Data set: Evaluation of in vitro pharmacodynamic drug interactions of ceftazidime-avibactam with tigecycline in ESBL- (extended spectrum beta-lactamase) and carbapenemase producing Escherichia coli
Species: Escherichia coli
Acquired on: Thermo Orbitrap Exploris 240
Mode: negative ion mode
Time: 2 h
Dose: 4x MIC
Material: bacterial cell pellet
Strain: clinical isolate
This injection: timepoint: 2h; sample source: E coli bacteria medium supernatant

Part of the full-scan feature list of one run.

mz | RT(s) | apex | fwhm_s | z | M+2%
61.018 | 256 | 2.1e6 | 9 | - | -
157.124 | 258 | 4.3e5 | 9 | - | -
116.929 | 258 | 2.7e5 | 90 | - | -
177.078 | 258 | 8.9e4 | 9 | - | -
138.067 | 258 | 5.7e4 | 6 | - | -
73.030 | 259 | 1.0e6 | 13 | - | -
119.017 | 260 | 2.0e5 | 225 | - | -
83.025 | 260 | 9.4e5 | 7 | - | -
65.015 | 260 | 6.5e5 | 35 | - | -
107.036 | 260 | 2.8e5 | 3 | - | -
107.045 | 260 | 2.4e5 | 4 | - | -
132.057 | 260 | 2.0e5 | 3 | - | -
145.052 | 260 | 1.8e5 | 4 | - | -
130.041 | 260 | 1.6e5 | 3 | - | -
179.038 | 260 | 1.2e5 | 16 | - | -
159.068 | 260 | 1.1e5 | 5 | - | -
65.999 | 260 | 1.0e5 | 3 | - | -
186.079 | 260 | 1.0e5 | 8 | - | -
131.036 | 260 | 1.0e5 | 4 | - | -
148.052 | 260 | 8.6e4 | 3 | - | -
304.979 | 260 | 7.1e4 | 45 | - | -
144.057 | 260 | 6.0e4 | 6 | - | -
61.018 | 261 | 2.0e6 | 4 | - | -
157.124 | 262 | 4.2e5 | 11 | - | -
171.832 | 262 | 1.5e5 | 20 | - | -
329.153 | 262 | 1.2e5 | 57 | - | -
158.939 | 262 | 9.9e4 | 134 | - | -
172.063 | 262 | 6.2e4 | 6 | - | -
330.069 | 262 | 5.8e4 | 8 | - | -
267.074 | 263 | 1.6e6 | 8 | 1 | 1
194.906 | 263 | 2.9e5 | 48 | - | -
328.169 | 265 | 6.1e4 | 62 | - | -
241.031 | 265 | 6.5e4 | 61 | - | -
60.017 | 266 | 1.0e5 | 6 | - | -
107.036 | 267 | 1.3e5 | 4 | - | -
145.052 | 267 | 9.5e4 | 3 | - | -
210.932 | 267 | 6.7e4 | 69 | - | -
112.986 | 268 | 1.2e5 | 345 | - | -
167.837 | 268 | 4.4e5 | 14 | - | -
179.038 | 268 | 1.4e5 | 4 | - | -
319.008 | 268 | 6.2e4 | 57 | - | -
236.953 | 269 | 1.0e5 | 44 | - | -
268.178 | 270 | 6.3e4 | 20 | - | -
61.021 | 270 | 6.1e4 | 4 | - | -
106.041 | 272 | 2.4e6 | 3 | 1 | -
107.036 | 272 | 1.4e5 | 3 | - | -
132.057 | 272 | 1.3e5 | 3 | - | -
145.052 | 272 | 1.2e5 | 4 | - | -
186.079 | 272 | 9.5e4 | 3 | - | -
159.068 | 272 | 9.4e4 | 3 | - | -
130.041 | 272 | 9.2e4 | 3 | - | -
163.063 | 272 | 8.5e4 | 3 | - | -
198.079 | 272 | 6.1e4 | 3 | - | -
136.052 | 272 | 5.9e4 | 3 | - | -
241.120 | 274 | 3.4e5 | 9 | 1 | -
61.018 | 274 | 2.1e6 | 3 | - | -
165.838 | 274 | 5.9e4 | 25 | - | -
179.038 | 276 | 1.2e5 | 8 | - | -
73.030 | 278 | 1.2e6 | 12 | - | -
259.076 | 279 | 4.2e5 | 8 | 1 | 4
261.125 | 279 | 3.7e5 | 11 | 1 | -
322.072 | 279 | 7.9e4 | 8 | - | -
171.832 | 279 | 6.7e4 | 10 | - | -
146.966 | 279 | 8.0e5 | 44 | - | -
132.868 | 280 | 5.7e5 | 18 | - | -
136.863 | 280 | 1.3e5 | 28 | - | -
61.018 | 281 | 2.1e6 | 3 | - | -
61.018 | 282 | 2.1e6 | 6 | - | -
170.833 | 282 | 6.8e5 | 11 | 1 | -
73.030 | 284 | 1.1e6 | 5 | - | -
106.041 | 285 | 1.5e6 | 3 | 1 | -
107.036 | 285 | 9.2e4 | 5 | - | -
132.057 | 285 | 8.0e4 | 3 | - | -
145.052 | 285 | 7.4e4 | 3 | - | -
61.018 | 285 | 2.1e6 | 4 | - | -
115.040 | 286 | 6.4e5 | 9 | 1 | -
119.947 | 286 | 6.2e4 | 63 | - | -
132.868 | 287 | 5.6e5 | 8 | - | -
137.105 | 287 | 2.8e5 | 20 | - | -
170.833 | 287 | 9.1e5 | 8 | - | -
106.041 | 289 | 6.4e5 | 4 | - | -
179.038 | 289 | 1.2e5 | 8 | - | -
176.826 | 289 | 5.8e4 | 17 | - | -
157.124 | 290 | 3.2e5 | 24 | - | -
106.041 | 293 | 9.5e5 | 2 | - | -
137.105 | 293 | 3.6e5 | 5 | - | -
179.038 | 293 | 1.1e5 | 3 | - | -
150.042 | 294 | 2.3e5 | 6 | - | -
170.121 | 294 | 7.5e4 | 7 | - | -
164.072 | 295 | 1.9e6 | 4 | - | -
132.868 | 295 | 7.1e5 | 6 | - | -
170.086 | 295 | 1.7e5 | 11 | - | -
179.038 | 295 | 1.1e5 | 4 | - | -
170.085 | 295 | 8.8e4 | 10 | - | -
61.018 | 296 | 2.2e6 | 6 | - | -
141.017 | 296 | 1.6e6 | 28 | - | -
241.120 | 296 | 1.5e5 | 7 | 1 | -
171.103 | 296 | 9.5e4 | 4 | - | -
137.105 | 297 | 4.8e5 | 4 | - | -
146.966 | 297 | 2.0e6 | 2 | - | -
